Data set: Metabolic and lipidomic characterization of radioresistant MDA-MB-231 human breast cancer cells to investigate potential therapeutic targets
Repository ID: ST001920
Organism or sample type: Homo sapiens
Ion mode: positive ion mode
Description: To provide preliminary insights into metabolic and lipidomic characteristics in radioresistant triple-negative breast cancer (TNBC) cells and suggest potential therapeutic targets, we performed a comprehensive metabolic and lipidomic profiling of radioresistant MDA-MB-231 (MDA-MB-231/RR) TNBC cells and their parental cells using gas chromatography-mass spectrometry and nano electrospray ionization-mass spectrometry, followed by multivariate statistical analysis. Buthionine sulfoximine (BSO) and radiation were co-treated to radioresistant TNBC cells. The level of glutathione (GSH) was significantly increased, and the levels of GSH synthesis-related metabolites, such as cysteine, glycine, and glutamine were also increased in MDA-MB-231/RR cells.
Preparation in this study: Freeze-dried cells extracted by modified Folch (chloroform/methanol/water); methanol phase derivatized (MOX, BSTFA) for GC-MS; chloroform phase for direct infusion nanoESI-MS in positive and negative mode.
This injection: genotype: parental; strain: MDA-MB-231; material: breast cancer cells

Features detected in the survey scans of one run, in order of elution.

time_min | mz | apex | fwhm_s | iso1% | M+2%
0.81 | 835.3 | 1.8e4 | 6 | - | -
0.81 | 687.6 | 1.7e4 | 2 | - | -
0.81 | 1061.4 | 1.7e4 | 1 | - | -
0.81 | 1010.3 | 3.5e4 | 8 | - | -
0.81 | 580.0 | 2.6e4 | 2 | - | -
0.81 | 782.5 | 2.5e4 | 7 | - | -
0.81 | 835.0 | 2.1e4 | 5 | 60 | -
0.81 | 613.9 | 1.8e4 | 9 | - | -
0.81 | 638.8 | 1.7e4 | 6 | - | -
0.81 | 707.5 | 1.7e4 | 4 | - | -
0.81 | 1071.5 | 1.7e4 | 7 | - | -
0.81 | 576.7 | 2.8e4 | 7 | - | -
0.81 | 895.3 | 2.4e4 | 7 | - | -
0.81 | 814.5 | 2.2e4 | 4 | - | -
0.81 | 641.0 | 2.2e4 | 6 | - | -
0.81 | 776.4 | 2.0e4 | 2 | - | -
0.81 | 598.8 | 2.0e4 | 9 | 57 | -
0.81 | 627.8 | 1.9e4 | 4 | - | -
0.81 | 817.6 | 3.4e4 | 9 | - | -
0.81 | 895.7 | 2.0e4 | 3 | - | -
0.81 | 748.4 | 1.9e4 | 4 | - | -
0.81 | 810.7 | 1.8e4 | 2 | - | -
0.81 | 945.1 | 1.7e4 | 7 | - | -
0.81 | 768.1 | 1.7e4 | 2 | - | -
0.81 | 703.0 | 1.7e4 | 2 | - | -
0.81 | 1055.9 | 1.7e4 | 3 | - | -
0.82 | 733.0 | 2.8e4 | 1 | - | -
0.82 | 1014.4 | 2.9e4 | 3 | - | -
0.82 | 768.5 | 2.3e4 | 4 | - | -
0.82 | 684.1 | 2.2e4 | 2 | - | -
0.82 | 706.5 | 2.1e4 | 4 | - | -
0.82 | 749.4 | 1.6e4 | 3 | - | -
0.82 | 733.8 | 2.5e4 | 2 | - | -
0.82 | 718.7 | 2.3e4 | 1 | - | -
0.82 | 730.7 | 1.7e4 | 2 | - | -
0.82 | 735.7 | 1.7e4 | 1 | - | -
0.82 | 817.4 | 3.2e4 | 7 | - | -
0.82 | 768.7 | 2.6e4 | 0 | - | -
0.82 | 585.1 | 2.0e4 | 5 | - | -
0.82 | 744.5 | 1.9e4 | 7 | - | -
